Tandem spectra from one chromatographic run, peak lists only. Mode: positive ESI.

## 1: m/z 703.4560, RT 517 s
158.9617;81 / 226.9501;309 / 294.9420;75 / 362.9258;156 / 365.1360;75 / 430.9095;129 /
551.3307;70 / 607.3852;79 / 663.4532;148 / 669.4614;999 / 669.9664;836 / 670.4688;390 /
670.9694;276 / 701.4925;331

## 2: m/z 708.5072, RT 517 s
327.0767;374 / 365.1302;366 / 383.1401;345 / 439.2070;337 / 440.1976;428 / 495.2676;999 /
496.2667;470 / 551.3203;659 / 552.3342;296 / 607.3973;467 / 608.3881;236 / 705.4894;275 /
705.5460;231 / 706.5200;236

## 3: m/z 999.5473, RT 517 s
129.9860;73 / 175.1111;91 / 193.1302;91 / 197.9743;75 / 226.9486;113 / 335.1844;163 /
337.1042;999 / 338.1051;139 / 339.1117;74 / 685.4310;364 / 686.4429;97 / 997.6659;78 /
997.6874;86 / 997.7056;74

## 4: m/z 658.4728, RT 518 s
173.1564;115 / 289.2386;75 / 317.1626;76 / 369.2720;88 / 401.2280;999 / 402.2322;308 /
403.2451;125 / 411.3577;127 / 495.2581;109 / 551.3188;129 / 607.3934;170 / 655.4561;95 /
656.4868;76 / 658.4691;565

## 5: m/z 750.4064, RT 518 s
147.1180;111 / 331.1409;93 / 332.1486;81 / 387.2085;172 / 471.1526;108 / 685.4329;77 /
693.3474;358 / 694.3466;121 / 695.3459;166 / 709.3823;999 / 710.3857;367 / 711.3831;606 /
712.3768;278 / 713.3847;92

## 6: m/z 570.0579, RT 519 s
128.1580;101 / 165.1222;99 / 197.9695;107 / 200.9520;172 / 226.9505;305 / 265.9625;166 /
289.1755;101 / 294.9338;119 / 296.1561;99 / 362.9255;99 / 499.4222;135 / 505.3886;256 /
567.5386;99 / 570.0573;999

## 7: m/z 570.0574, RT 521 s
65.0025;71 / 129.9890;94 / 149.0177;74 / 158.9653;116 / 159.1215;65 / 226.9544;411 /
255.1143;94 / 301.1769;74 / 311.2922;67 / 318.2210;64 / 565.0551;78 / 567.4111;77 /
568.3632;71 / 570.0555;999

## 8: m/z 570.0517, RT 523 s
99.0098;80 / 158.9608;146 / 176.1526;96 / 220.1053;112 / 226.9511;239 / 229.1622;89 /
229.9667;80 / 291.1882;96 / 294.9403;159 / 362.9194;98 / 365.1362;173 / 397.3875;91 /
568.3991;84 / 570.0550;999

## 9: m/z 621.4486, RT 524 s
125.0991;62 / 164.9250;53 / 197.9863;50 / 211.0984;138 / 223.1131;51 / 226.9535;70 /
248.1499;67 / 363.2108;76 / 433.3384;65 / 434.3393;54 / 435.3440;54 / 446.2966;57 /
619.4460;155 / 621.4482;999

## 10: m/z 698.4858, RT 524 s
226.9519;158 / 345.2458;51 / 362.9258;88 / 385.2379;66 / 417.2209;46 / 423.1631;41 /
429.3191;54 / 430.9142;64 / 498.9397;46 / 690.9761;44 / 695.4860;64 / 695.5237;94 /
696.4940;41 / 698.4852;999

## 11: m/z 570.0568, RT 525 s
129.9918;69 / 150.1634;62 / 158.9667;67 / 197.1282;61 / 226.9536;260 / 227.9540;66 /
265.9663;83 / 270.2415;72 / 314.1445;69 / 396.4055;75 / 564.5312;79 / 565.4009;62 /
566.4055;83 / 570.0550;999

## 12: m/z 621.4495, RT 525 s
117.0955;55 / 167.1085;60 / 226.9470;91 / 265.9631;57 / 270.1859;64 / 283.9646;65 /
334.1192;66 / 341.2190;57 / 433.3459;58 / 434.3523;60 / 618.7285;77 / 619.4509;118 /
619.9063;66 / 621.4492;999

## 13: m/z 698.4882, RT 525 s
158.9650;27 / 174.9987;20 / 226.9516;42 / 346.2477;19 / 362.9291;34 / 429.2677;27 /
430.9126;23 / 681.1788;21 / 694.4785;18 / 694.9991;25 / 695.4938;19 / 695.5555;25 /
696.6489;22 / 698.4883;999

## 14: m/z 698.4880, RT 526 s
158.9636;15 / 226.9499;63 / 311.2964;13 / 362.9281;17 / 417.2231;14 / 430.9151;41 /
443.3008;12 / 629.4680;14 / 630.5381;19 / 695.0164;13 / 696.0060;13 / 696.4747;14 /
696.8174;14 / 698.4866;999

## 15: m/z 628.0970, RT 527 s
158.9539;109 / 226.9506;151 / 265.9677;101 / 305.2042;101 / 317.1749;236 / 343.2279;151 /
345.1993;191 / 345.2682;202 / 491.4354;112 / 570.0925;103 / 624.4487;137 / 625.9169;175 /
626.4137;145 / 628.0979;999

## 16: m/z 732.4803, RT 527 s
226.9557;127 / 362.9268;106 / 686.4612;107 / 698.4874;916 / 698.9864;999 / 699.4078;131 /
699.4973;436 / 699.9880;287 / 710.7975;93 / 729.4838;94 / 729.5261;260 / 729.9847;129 /
730.5219;149 / 730.5341;154

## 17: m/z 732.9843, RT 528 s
158.9622;71 / 226.9526;144 / 362.9268;80 / 447.2557;61 / 623.3730;64 / 697.9980;95 /
698.4886;999 / 698.5811;75 / 698.9877;686 / 699.3624;75 / 699.4963;565 / 699.9763;100 /
729.5337;197 / 730.5462;131

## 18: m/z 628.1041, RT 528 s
226.9516;276 / 288.9225;197 / 317.1754;251 / 318.1830;397 / 345.2031;867 / 347.2246;326 /
362.9318;193 / 373.2309;376 / 483.3844;279 / 583.5079;208 / 590.4117;197 / 625.4265;240 /
625.4755;276 / 628.1017;999

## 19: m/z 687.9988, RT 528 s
129.9859;183 / 173.1548;301 / 214.1511;187 / 265.9614;274 / 271.9208;197 / 401.2322;461 /
402.2272;232 / 403.2389;350 / 429.2691;323 / 431.2789;229 / 685.4391;538 / 685.4996;999 /
686.1429;686 / 686.4865;740

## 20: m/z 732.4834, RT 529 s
158.9664;88 / 226.9512;215 / 265.9657;57 / 430.9139;121 / 431.2749;57 / 475.2964;65 /
698.4846;999 / 698.9890;765 / 699.4952;577 / 699.9864;175 / 700.4937;127 / 706.1509;75 /
729.5315;105 / 730.5258;118

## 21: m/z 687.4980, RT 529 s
173.1549;497 / 226.9565;346 / 265.9601;198 / 272.2001;247 / 401.2347;505 / 403.2347;406 /
405.2745;195 / 683.4681;237 / 683.9672;317 / 684.4819;323 / 684.5323;237 / 685.4320;999 /
685.4917;741 / 685.5830;239

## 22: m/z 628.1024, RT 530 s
256.0209;238 / 265.9601;591 / 319.1927;310 / 345.2054;259 / 346.2023;225 / 347.2194;259 /
371.2174;327 / 373.2281;383 / 603.7345;234 / 604.3796;242 / 624.1770;272 / 625.4431;336 /
625.9268;242 / 628.1008;999

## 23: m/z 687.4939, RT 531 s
115.1136;487 / 173.1509;525 / 185.1275;331 / 214.1574;249 / 226.9515;383 / 271.9253;200 /
387.2734;230 / 403.2491;213 / 405.2121;216 / 683.9650;315 / 684.4745;205 / 685.4302;999 /
685.5032;512 / 687.5033;941

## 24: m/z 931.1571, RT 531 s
158.9633;440 / 226.9536;959 / 265.9606;423 / 304.9728;531 / 430.9283;406 / 456.9628;310 /
927.1160;322 / 927.4309;367 / 927.6503;598 / 927.7083;649 / 928.1335;389 / 928.6199;666 /
929.6567;948 / 931.1655;999

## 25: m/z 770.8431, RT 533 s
226.9509;999 / 227.9547;211 / 294.9358;170 / 362.9275;192 / 430.9126;432 / 498.8989;149 /
699.9797;192 / 745.5157;195 / 767.5602;327 / 767.5835;463 / 767.5967;382 / 768.5416;163 /
768.5764;197 / 769.0571;151

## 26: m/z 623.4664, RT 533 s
119.0992;165 / 129.9908;140 / 147.0732;137 / 161.0168;130 / 173.1393;147 / 187.0836;135 /
211.0961;999 / 227.0491;135 / 255.2244;158 / 339.1042;130 / 395.3738;234 / 396.3779;188 /
621.4597;216 / 623.4669;745

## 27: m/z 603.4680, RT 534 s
90.9727;145 / 111.0875;139 / 129.9911;158 / 158.9630;262 / 173.9042;156 / 197.9731;158 /
255.2110;145 / 317.1747;388 / 319.1910;999 / 320.1909;581 / 365.1267;142 / 366.1534;139 /
600.4233;142 / 601.4498;191

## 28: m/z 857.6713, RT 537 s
129.9887;739 / 226.9533;999 / 233.1046;454 / 337.2267;671 / 362.9245;605 / 395.3291;470 /
434.2382;462 / 486.3343;454 / 563.3457;529 / 571.3452;596 / 748.5889;479 / 829.0709;462 /
854.6376;538 / 855.5597;789

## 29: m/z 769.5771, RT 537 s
158.9667;233 / 226.9526;999 / 265.9668;181 / 294.9433;156 / 362.9266;549 / 430.9199;421 /
485.2878;202 / 487.3007;189 / 765.5545;179 / 767.5515;215 / 767.5696;383 / 767.5891;291 /
768.0356;240 / 769.5656;825

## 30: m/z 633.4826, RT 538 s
158.9653;263 / 211.0932;213 / 226.9509;999 / 294.9414;247 / 362.9317;395 / 430.9184;286 /
593.4640;207 / 609.7349;225 / 610.0825;195 / 630.4671;320 / 631.4524;250 / 631.4772;320 /
631.5328;166 / 633.4813;357

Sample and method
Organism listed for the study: Homo sapiens
MS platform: maXis
Study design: Swab samples were collected from a laptop surface and analysed by LC-MS/MS to profile surface chemistry.
Preparation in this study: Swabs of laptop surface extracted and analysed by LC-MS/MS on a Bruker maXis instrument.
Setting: laptop surface
Material: laptop surface swab
Project: laptop v3
